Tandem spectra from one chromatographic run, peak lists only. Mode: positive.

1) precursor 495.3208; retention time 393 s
130.0683,141; 184.0770,764; 188.1470,404; 189.1503,94; 222.1307,999; 223.1357,217; 333.2439,89; 335.2144,484; 336.2133,83; 493.2967,120

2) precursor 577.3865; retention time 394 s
97.0695,95; 109.0691,115; 141.0224,406; 159.0330,117; 257.1938,273; 271.2084,129; 365.3226,123; 383.3336,999; 384.3373,303; 401.3431,273

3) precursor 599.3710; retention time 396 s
199.0251,365; 217.0357,492; 405.3101,146; 423.3268,999; 424.3302,321; 441.3374,480; 442.3383,191; 465.3333,144; 596.8342,178; 597.3326,153

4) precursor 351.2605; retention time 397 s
98.9809,538; 116.9911,409; 121.0323,251; 135.0006,310; 151.0818,202; 190.9863,282; 208.9984,252; 325.2110,224; 333.1749,217; 349.2375,999

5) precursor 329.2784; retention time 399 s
81.0754,606; 93.0753,634; 95.0907,999; 107.0903,302; 109.1057,735; 121.1062,632; 135.1212,411; 147.1224,331; 261.2239,443; 279.2334,444

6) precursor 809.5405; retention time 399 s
131.0748,442; 483.3097,227; 737.5012,999; 738.5089,349

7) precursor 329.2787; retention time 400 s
81.0761,825; 93.0736,336; 95.0908,999; 109.1057,640; 121.1052,473; 123.1214,330; 135.1213,441; 147.1203,313; 261.2236,316; 279.2339,387

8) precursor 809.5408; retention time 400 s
131.0755,502; 351.2535,276; 483.3106,394; 737.5013,999; 738.5039,317; 739.5093,158

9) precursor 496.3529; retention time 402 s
86.1018,51; 104.1117,218; 125.0040,73; 184.0772,999; 185.0804,61; 258.1125,26; 313.2770,50; 478.3300,33

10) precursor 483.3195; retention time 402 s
135.1226,70; 149.0989,92; 184.0757,98; 308.2968,469; 309.2987,103; 313.2704,119; 333.2408,102; 339.2910,125; 441.3325,88; 481.3297,999

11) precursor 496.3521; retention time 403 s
86.1017,54; 104.1115,241; 125.0041,76; 184.0769,999; 185.0799,67; 258.1125,30; 313.2764,45; 478.3312,36

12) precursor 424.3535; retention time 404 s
85.0337,999; 121.1047,127; 144.1057,214; 149.1002,835; 151.0798,173; 189.1314,247; 317.1808,148; 335.1923,728; 336.1946,147; 353.2007,355

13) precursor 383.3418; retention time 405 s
109.1058,456; 133.1048,527; 145.1049,882; 147.1213,850; 157.1058,791; 159.1211,999; 161.1363,422; 173.1355,364; 335.1924,366; 365.3239,416

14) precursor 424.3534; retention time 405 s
85.0345,450; 144.1059,120; 149.1000,999; 150.1030,117; 189.1311,323; 203.1479,130; 317.1841,170; 335.1913,455; 336.1945,180; 353.2018,309

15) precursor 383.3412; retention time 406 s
107.0907,339; 109.1056,433; 133.1056,536; 145.1051,911; 147.1206,660; 157.1052,912; 159.1210,999; 161.1360,380; 173.1372,356; 365.3222,412

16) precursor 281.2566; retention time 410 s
81.0758,921; 83.0908,437; 93.0742,468; 95.0903,999; 97.1059,388; 107.0901,469; 109.1055,709; 121.1052,407; 133.1055,499; 135.1214,381

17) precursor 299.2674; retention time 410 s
81.0758,662; 83.0910,367; 93.0752,392; 95.0906,999; 107.0907,364; 109.1058,563; 121.1053,447; 135.1210,392; 147.1217,420; 149.1373,411

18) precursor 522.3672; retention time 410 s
86.1009,44; 104.1118,241; 125.0040,65; 184.0773,999; 185.0801,72; 258.1129,36; 339.2921,35; 504.3467,40

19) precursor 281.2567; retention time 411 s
81.0749,770; 83.0906,500; 91.0591,351; 93.0751,353; 95.0901,999; 107.0904,507; 109.1043,485; 121.1057,514; 133.1055,470; 135.1206,335

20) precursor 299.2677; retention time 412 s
81.0751,484; 95.0905,963; 109.1058,703; 119.0898,399; 121.1052,537; 133.1054,579; 135.1222,440; 147.1204,465; 158.1947,999; 186.2262,929

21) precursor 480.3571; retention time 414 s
86.1015,217; 104.1117,656; 125.0041,421; 165.0946,146; 166.0665,52; 181.0300,320; 184.0772,999; 240.1037,331; 337.2067,62; 355.2186,117

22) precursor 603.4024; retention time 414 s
163.0049,97; 181.0160,70; 199.0250,999; 200.0296,89; 217.0353,534; 313.1572,81; 425.3413,608; 426.3458,128; 427.3530,72; 601.3721,594

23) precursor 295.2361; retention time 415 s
81.0748,493; 93.0741,689; 95.0906,628; 105.0744,464; 107.0898,636; 135.1206,726; 151.1163,999; 158.1969,434; 179.1467,729; 186.2254,834

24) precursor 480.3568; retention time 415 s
86.1023,185; 104.1114,729; 125.0044,445; 149.0999,86; 165.0944,242; 181.0293,299; 184.0766,999; 240.1027,353; 337.2081,114; 355.2164,146

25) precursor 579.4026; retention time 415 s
141.0226,506; 159.0325,139; 241.1976,203; 255.2139,136; 259.2093,134; 367.3380,999; 368.3418,332; 385.3484,517; 386.3517,173; 577.3597,145

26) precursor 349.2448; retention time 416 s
98.9799,999; 116.9911,616; 135.0002,210; 147.1201,150; 151.0815,136; 161.1352,133; 172.9803,320; 190.9903,497; 203.1850,137; 209.0000,322

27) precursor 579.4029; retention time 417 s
141.0226,576; 159.0321,125; 241.1988,216; 255.2138,223; 259.2083,189; 367.3377,999; 368.3403,293; 385.3490,574; 386.3512,177; 577.3594,134

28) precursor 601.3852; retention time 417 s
141.0221,93; 165.0947,243; 181.0142,86; 199.0248,999; 217.0349,577; 313.1589,78; 369.3539,137; 425.3409,922; 426.3438,281; 599.3712,143

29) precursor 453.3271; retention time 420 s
115.0412,999; 121.1047,516; 137.0637,967; 145.1048,638; 149.1357,689; 151.0798,606; 161.1361,591; 165.0952,631; 317.2490,768; 450.3589,520

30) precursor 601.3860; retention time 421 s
131.0742,113; 163.0044,104; 165.0958,122; 199.0257,999; 217.0342,622; 313.1599,119; 369.3479,97; 425.3402,914; 426.3393,261; 599.3671,137

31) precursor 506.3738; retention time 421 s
86.1009,120; 104.1117,622; 105.1148,47; 125.0040,247; 166.0661,36; 181.0307,185; 184.0773,999; 185.0812,89; 240.1014,166; 241.1068,46

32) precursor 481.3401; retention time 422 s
104.1118,670; 109.1076,191; 125.0048,337; 165.0944,619; 181.0305,238; 184.0776,999; 187.0393,351; 224.0949,265; 317.2479,735; 479.3116,268

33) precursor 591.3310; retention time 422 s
131.0742,71; 180.1058,331; 214.0508,64; 299.1414,311; 300.1444,42; 301.1572,999; 302.1601,170; 303.1725,196; 466.2361,112; 467.2416,57

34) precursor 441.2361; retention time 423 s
119.0897,284; 121.1071,235; 135.1198,301; 147.1217,271; 149.1037,510; 149.1376,237; 159.1207,275; 165.0948,999; 175.1521,246; 189.1281,253

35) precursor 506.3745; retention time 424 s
86.1019,248; 104.1121,782; 125.0042,363; 131.0757,123; 181.0302,233; 184.0771,999; 185.0809,65; 240.1041,247; 503.3618,135; 504.3543,81

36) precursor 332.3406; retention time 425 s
91.0590,739; 92.0626,66; 165.1198,40; 240.2723,999; 241.2761,133

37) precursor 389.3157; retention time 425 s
107.0903,350; 133.1055,452; 135.1210,560; 147.1210,454; 149.1368,377; 161.1371,372; 175.1517,326; 201.1671,292; 215.1826,378; 371.2968,999

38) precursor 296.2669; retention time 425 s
81.0398,53; 95.0907,69; 110.0632,223; 119.0896,75; 121.1064,45; 135.1208,43; 161.1383,58; 250.2549,127; 278.2515,999; 279.2548,161

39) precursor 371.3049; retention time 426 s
95.0903,589; 109.1061,631; 119.0901,552; 121.1055,750; 133.1049,780; 135.1214,882; 147.1212,999; 149.1369,605; 161.1360,754; 215.1830,646

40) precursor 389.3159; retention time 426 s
107.0897,394; 119.0890,307; 121.1061,290; 133.1056,395; 135.1217,538; 147.1210,477; 149.1369,367; 161.1361,435; 215.1820,435; 371.2976,999

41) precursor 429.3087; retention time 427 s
85.0342,883; 123.1210,298; 133.1052,252; 135.1201,258; 144.1054,261; 161.1393,219; 175.1156,541; 175.1533,219; 426.3597,999; 427.3650,523

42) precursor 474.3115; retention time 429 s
121.1048,108; 131.0756,210; 165.0943,363; 188.1448,109; 201.0998,148; 230.1231,132; 438.2913,999; 438.7923,618; 439.2991,126; 471.3394,124

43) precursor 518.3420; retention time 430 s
117.0960,620; 184.0777,564; 433.2500,359; 482.3161,769; 489.3209,476; 491.2829,379; 515.3265,999; 515.3733,561; 516.3061,521; 516.3741,609

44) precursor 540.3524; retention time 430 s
99.0857,616; 103.0445,557; 117.0936,839; 132.1057,447; 361.1845,570; 389.2537,561; 419.2256,903; 504.3315,999; 505.3373,547; 535.3044,465

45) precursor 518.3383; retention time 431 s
117.0946,287; 175.1375,411; 184.0773,411; 375.2052,375; 482.3141,298; 489.3251,414; 515.2818,334; 515.3175,581; 515.3696,999; 516.3724,445

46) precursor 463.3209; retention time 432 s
109.1071,63; 131.0766,123; 151.0797,999; 152.0816,51; 165.0949,81; 191.1079,82; 433.2682,57; 451.2725,82; 460.3409,54; 461.2722,58

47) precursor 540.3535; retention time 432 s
103.0435,599; 117.0971,515; 119.0897,401; 132.1039,427; 162.9118,423; 419.2258,497; 497.3669,999; 504.3247,511; 511.3371,515; 535.3110,471

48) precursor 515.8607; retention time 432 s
117.0948,599; 121.1037,342; 237.1998,309; 375.2014,389; 433.2359,345; 482.3165,327; 513.3155,573; 513.3589,856; 514.2626,999; 514.3594,444

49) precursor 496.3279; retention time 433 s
86.1023,370; 95.0905,254; 104.1123,368; 116.0746,310; 117.0964,321; 155.0148,999; 460.3010,233; 467.3119,357; 493.2893,294; 493.3225,249

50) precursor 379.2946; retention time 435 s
95.0907,37; 120.0703,37; 121.1032,33; 123.0483,999; 124.0519,64; 137.0665,34; 149.0651,44; 333.2802,100; 353.2053,32; 361.2770,213

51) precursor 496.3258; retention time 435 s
98.9883,469; 116.0770,182; 155.0142,999; 184.0751,204; 389.2126,173; 429.2859,185; 467.8124,188; 493.3306,157; 494.3003,144; 494.3555,186

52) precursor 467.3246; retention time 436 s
95.0918,95; 149.1364,69; 151.0784,232; 155.0140,78; 317.2468,999; 318.2533,139; 339.2201,110; 357.2344,63; 464.3053,100; 465.2943,166

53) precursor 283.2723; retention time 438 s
83.0905,293; 93.0747,311; 95.0902,334; 97.0693,201; 97.1063,243; 107.0897,332; 121.1052,324; 135.1207,402; 149.1362,334; 281.2500,999

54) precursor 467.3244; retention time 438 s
151.0800,73; 152.0829,49; 173.0627,27; 194.1315,81; 295.1662,35; 317.2470,999; 318.2493,177; 464.3071,28; 465.2342,27; 465.3016,107

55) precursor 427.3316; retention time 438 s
135.1214,59; 151.0792,999; 152.0827,119; 165.0944,43; 177.0954,55; 191.1100,219; 205.1257,112; 339.2230,169; 357.2321,109; 375.2444,37

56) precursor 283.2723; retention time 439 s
83.0908,454; 93.0746,423; 95.0906,525; 97.0702,346; 97.1052,323; 107.0897,483; 121.1053,595; 135.1213,671; 149.1365,506; 281.2505,999

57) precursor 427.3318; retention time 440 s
151.0795,999; 152.0821,81; 177.0934,62; 191.1106,229; 205.1253,94; 321.2121,44; 339.2224,234; 357.2347,154; 358.2370,40; 375.2426,45

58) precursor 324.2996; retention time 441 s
67.0604,293; 81.0754,773; 93.0753,278; 95.0905,999; 107.0902,195; 109.1051,429; 123.1213,207; 133.1053,245; 306.2818,729; 307.2704,228

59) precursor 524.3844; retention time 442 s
86.1018,43; 104.1114,214; 125.0054,56; 184.0770,999; 185.0808,78; 341.3058,125; 489.3226,67; 489.8217,37; 506.3632,47; 507.3654,24

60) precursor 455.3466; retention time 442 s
95.0900,178; 109.1054,172; 115.0409,999; 116.0455,99; 133.1072,113; 147.1206,173; 151.0790,117; 201.1701,102; 357.2361,106; 363.2888,135

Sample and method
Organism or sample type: Mus musculus
Instrument: impact
Sample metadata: method: LC-MS C18 positive ESI, maXis Impact; extract: 50% methanol; time: day 24 post-infection; treatment: Trypanosoma cruzi infection (CL+Luc); latitude and longitude as deposited: 32.84 N, 117.26 W; infection phase: post; material: feces; health: Chagas disease (infected)
